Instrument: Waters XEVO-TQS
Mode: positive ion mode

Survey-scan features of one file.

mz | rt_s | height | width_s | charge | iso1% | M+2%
759.723 | 567 | 1.3e7 | 19 | - | - | -
759.595 | 567 | 1.3e7 | 19 | - | - | -
760.043 | 567 | 1.2e7 | 19 | - | - | -
760.235 | 567 | 1.2e7 | 19 | - | - | -
760.171 | 567 | 1.2e7 | 22 | - | - | -
516.682 | 567 | 1.1e7 | 180 | - | - | -
760.363 | 567 | 1.0e7 | 13 | - | - | -
758.699 | 570 | 1.8e7 | 19 | - | - | -
758.443 | 570 | 1.8e7 | 16 | - | - | -
759.083 | 570 | 1.6e7 | 19 | - | - | -
759.403 | 570 | 1.4e7 | 16 | - | - | -
488.005 | 570 | 7.3e6 | 16 | - | - | -
542.414 | 573 | 1.2e7 | 35 | - | - | -
542.222 | 573 | 1.0e7 | 22 | - | - | -
831.922 | 573 | 9.5e6 | 13 | - | - | -
542.478 | 573 | 9.4e6 | 32 | - | - | -
831.858 | 576 | 1.4e7 | 13 | - | - | -
832.114 | 576 | 1.0e7 | 16 | - | - | -
831.794 | 576 | 1.0e7 | 13 | - | - | -
542.286 | 576 | 9.5e6 | 25 | - | - | -
831.666 | 576 | 8.9e6 | 13 | - | - | -
832.498 | 576 | 7.7e6 | 13 | - | - | -
542.094 | 576 | 7.7e6 | 25 | - | - | -
833.202 | 576 | 7.6e6 | 13 | - | - | -
542.030 | 576 | 7.2e6 | 16 | - | - | -
570.835 | 579 | 9.6e6 | 25 | - | - | -
542.542 | 579 | 9.3e6 | 25 | - | - | -
542.606 | 579 | 9.3e6 | 25 | - | - | -
542.350 | 579 | 8.1e6 | 22 | - | - | -
570.323 | 582 | 2.1e7 | 41 | - | - | -
570.259 | 582 | 2.0e7 | 44 | - | - | -
570.515 | 582 | 1.9e7 | 41 | - | - | -
570.451 | 582 | 1.9e7 | 41 | - | - | -
570.643 | 582 | 1.9e7 | 35 | - | - | -
570.579 | 582 | 1.8e7 | 38 | - | - | -
570.195 | 582 | 1.8e7 | 51 | - | - | -
570.387 | 582 | 1.7e7 | 63 | - | - | -
570.131 | 582 | 1.7e7 | 51 | - | - | -
570.003 | 582 | 1.5e7 | 60 | - | - | -
570.771 | 582 | 1.3e7 | 35 | - | - | -
571.347 | 582 | 1.0e7 | 19 | - | - | -
571.219 | 582 | 9.9e6 | 22 | - | - | -
571.283 | 582 | 9.1e6 | 16 | - | - | -
571.475 | 582 | 9.1e6 | 25 | - | - | -
571.539 | 582 | 9.0e6 | 28 | - | - | -
570.067 | 586 | 1.8e7 | 57 | - | - | -
570.707 | 586 | 1.6e7 | 44 | - | - | -
569.939 | 586 | 1.2e7 | 28 | - | - | -
571.411 | 586 | 1.0e7 | 22 | - | - | -
571.603 | 586 | 9.9e6 | 22 | - | - | -
570.899 | 586 | 9.4e6 | 25 | - | - | -
571.027 | 586 | 8.1e6 | 19 | - | - | -
584.597 | 586 | 7.8e6 | 47 | - | - | -
570.963 | 589 | 8.8e6 | 19 | - | - | -
571.091 | 589 | 8.7e6 | 13 | - | - | -
569.875 | 589 | 7.2e6 | 22 | - | - | -
752.426 | 595 | 1.0e7 | 28 | - | - | -
628.507 | 595 | 7.3e6 | 13 | - | - | -
711.334 | 598 | 7.2e6 | 16 | - | - | -
711.270 | 601 | 9.5e6 | 57 | - | - | -
606.552 | 601 | 9.1e6 | 19 | - | - | -
754.602 | 601 | 8.2e6 | 25 | - | - | -
609.625 | 601 | 7.9e6 | 25 | - | - | -
606.424 | 601 | 7.6e6 | 44 | - | - | -
496.454 | 601 | 7.4e6 | 22 | - | - | -
754.538 | 604 | 9.2e6 | 158 | - | - | -
609.817 | 608 | 1.0e7 | 114 | - | - | -
610.073 | 608 | 9.9e6 | 73 | - | - | -
610.265 | 608 | 8.5e6 | 32 | - | - | -
496.326 | 608 | 8.0e6 | 19 | - | - | -
540.622 | 608 | 7.5e6 | 38 | - | - | -
711.206 | 611 | 1.0e7 | 285 | - | - | -
794.543 | 614 | 1.1e7 | 32 | - | - | -
794.159 | 614 | 1.1e7 | 22 | - | - | -
794.478 | 614 | 9.9e6 | 25 | - | - | -
820.145 | 614 | 9.9e6 | 25 | - | - | -
750.378 | 614 | 9.3e6 | 231 | - | - | -
528.268 | 614 | 7.9e6 | 32 | - | - | -
794.351 | 617 | 1.1e7 | 28 | - | - | -
794.670 | 617 | 1.0e7 | 25 | - | - | -
820.337 | 617 | 1.0e7 | 28 | - | - | -
794.607 | 617 | 9.9e6 | 19 | - | - | -
794.222 | 617 | 9.8e6 | 28 | - | - | -
820.401 | 617 | 9.7e6 | 35 | - | - | -
609.945 | 617 | 9.5e6 | 104 | - | - | -
794.286 | 617 | 9.5e6 | 35 | - | - | -
820.209 | 617 | 8.6e6 | 25 | - | - | -
606.360 | 617 | 8.0e6 | 32 | - | - | -
797.935 | 620 | 1.1e7 | 111 | - | - | -
540.558 | 620 | 9.8e6 | 76 | - | - | -
820.465 | 620 | 9.1e6 | 22 | - | - | -
820.529 | 620 | 8.9e6 | 16 | - | - | -
709.477 | 620 | 8.3e6 | 41 | - | - | -
794.094 | 620 | 7.9e6 | 28 | - | - | -
808.240 | 623 | 1.0e7 | 32 | - | - | -
798.511 | 623 | 9.3e6 | 187 | - | - | -
822.257 | 623 | 9.1e6 | 38 | - | - | -
610.137 | 623 | 8.6e6 | 73 | - | - | -
820.593 | 623 | 8.1e6 | 28 | - | - | -
798.575 | 623 | 7.9e6 | 82 | - | - | -
808.624 | 627 | 1.1e7 | 32 | - | - | -
822.449 | 627 | 1.0e7 | 44 | - | - | -
820.273 | 627 | 1.0e7 | 25 | - | - | -
528.204 | 627 | 9.5e6 | 51 | - | - | -
808.688 | 627 | 9.2e6 | 19 | - | - | -
610.009 | 627 | 9.1e6 | 108 | - | - | -
528.332 | 627 | 8.5e6 | 41 | - | - | -
808.752 | 627 | 8.2e6 | 19 | - | - | -
628.379 | 630 | 1.0e7 | 117 | - | - | -
822.513 | 630 | 1.0e7 | 32 | - | - | -
496.198 | 630 | 9.9e6 | 76 | - | - | -
822.577 | 630 | 9.8e6 | 28 | - | - | -
496.390 | 630 | 9.2e6 | 123 | - | - | -
822.641 | 630 | 8.9e6 | 32 | - | - | -
474.050 | 630 | 8.9e6 | 38 | - | - | -
609.689 | 630 | 8.7e6 | 41 | - | - | -
583.893 | 630 | 8.0e6 | 22 | - | - | -
808.368 | 633 | 1.2e7 | 22 | - | - | -
808.560 | 633 | 1.2e7 | 38 | - | - | -
808.432 | 633 | 1.0e7 | 25 | - | - | -
797.871 | 633 | 1.0e7 | 123 | - | - | -
808.496 | 633 | 9.4e6 | 32 | - | - | -
808.176 | 633 | 9.0e6 | 28 | - | - | -
822.129 | 633 | 8.7e6 | 32 | - | - | -
797.807 | 633 | 8.4e6 | 95 | - | - | -
798.703 | 633 | 7.0e6 | 22 | - | - | -
665.696 | 636 | 1.0e7 | 120 | - | - | -
622.682 | 636 | 9.7e6 | 101 | - | - | -
518.090 | 636 | 9.5e6 | 123 | - | - | -
822.193 | 636 | 9.1e6 | 41 | - | - | -
609.881 | 636 | 8.9e6 | 92 | - | - | -
822.385 | 639 | 1.1e7 | 38 | - | - | -
606.232 | 639 | 9.9e6 | 193 | - | - | -
610.201 | 639 | 8.5e6 | 51 | - | - | -
570.131 | 639 | 8.4e6 | 57 | - | - | -
822.705 | 639 | 7.4e6 | 16 | - | - | -
239.754 | 642 | 9.0e6 | 70 | - | - | -
822.321 | 642 | 8.7e6 | 28 | - | - | -
240.586 | 642 | 7.7e6 | 22 | - | - | -
430.393 | 646 | 9.0e6 | 63 | - | - | -
798.639 | 646 | 8.0e6 | 51 | - | - | -
562.449 | 649 | 1.0e7 | 247 | - | - | -
496.262 | 649 | 8.6e6 | 57 | - | - | -
446.525 | 649 | 8.4e6 | 51 | - | - | -
489.669 | 649 | 8.4e6 | 66 | - | - | -
628.443 | 649 | 8.3e6 | 60 | - | - | -
606.168 | 649 | 7.7e6 | 25 | - | - | -
609.753 | 652 | 7.9e6 | 38 | - | - | -
474.178 | 655 | 1.1e7 | 136 | - | - | -
684.195 | 655 | 8.9e6 | 19 | - | - | -
753.770 | 655 | 8.4e6 | 70 | - | - | -
487.941 | 655 | 7.7e6 | 32 | - | - | -
606.360 | 658 | 1.0e7 | 92 | - | - | -
606.424 | 658 | 9.8e6 | 41 | - | - | -
528.396 | 658 | 8.1e6 | 25 | - | - | -
430.265 | 658 | 7.7e6 | 54 | - | - | -
570.707 | 658 | 7.5e6 | 22 | - | - | -
621.658 | 661 | 8.2e6 | 57 | - | - | -
473.986 | 665 | 8.8e6 | 104 | - | - | -
666.656 | 668 | 8.2e6 | 63 | - | - | -
540.622 | 668 | 8.0e6 | 32 | - | - | -
606.296 | 671 | 9.7e6 | 259 | - | - | -
562.578 | 671 | 7.8e6 | 66 | - | - | -
528.460 | 674 | 9.2e6 | 117 | - | - | -
578.708 | 674 | 8.4e6 | 92 | - | - | -
445.693 | 674 | 6.5e6 | 32 | - | - | -
518.474 | 677 | 1.0e7 | 221 | - | - | -
474.434 | 677 | 1.0e7 | 155 | - | - | -
583.893 | 677 | 9.4e6 | 22 | - | - | -
562.001 | 677 | 6.7e6 | 19 | - | - | -
584.021 | 680 | 8.6e6 | 142 | - | - | -
518.026 | 680 | 8.0e6 | 89 | - | - | -
752.426 | 680 | 6.9e6 | 57 | - | - | -
561.873 | 684 | 1.0e7 | 54 | - | - | -
628.507 | 684 | 8.4e6 | 35 | - | - | -
711.270 | 684 | 7.6e6 | 35 | - | - | -
402.676 | 684 | 6.7e6 | 35 | - | - | -
518.538 | 687 | 7.7e6 | 38 | - | - | -
496.326 | 690 | 1.2e7 | 139 | - | - | -
518.154 | 690 | 8.9e6 | 142 | - | - | -
570.643 | 690 | 7.4e6 | 28 | - | - | -
528.140 | 693 | 9.4e6 | 133 | - | - | -
473.922 | 693 | 7.6e6 | 28 | - | - | -
517.898 | 696 | 8.3e6 | 73 | - | - | -
518.602 | 696 | 8.0e6 | 35 | - | - | -
473.858 | 699 | 8.1e6 | 41 | - | - | -
496.134 | 699 | 7.9e6 | 22 | - | - | -
388.592 | 703 | 8.1e6 | 66 | - | - | -
606.104 | 703 | 7.5e6 | 38 | - | - | -
430.329 | 706 | 8.2e6 | 57 | - | - | -
539.854 | 706 | 7.7e6 | 25 | - | - | -
496.582 | 709 | 6.1e6 | 22 | - | - | -
496.198 | 718 | 9.9e6 | 180 | - | - | -
518.538 | 718 | 8.8e6 | 32 | - | - | -
570.131 | 718 | 7.4e6 | 25 | - | - | -
488.389 | 722 | 7.5e6 | 28 | - | - | -
528.076 | 725 | 8.5e6 | 44 | - | - | -
562.642 | 728 | 9.0e6 | 92 | - | - | -
539.918 | 728 | 7.9e6 | 22 | - | - | -
585.109 | 731 | 8.3e6 | 44 | - | - | -
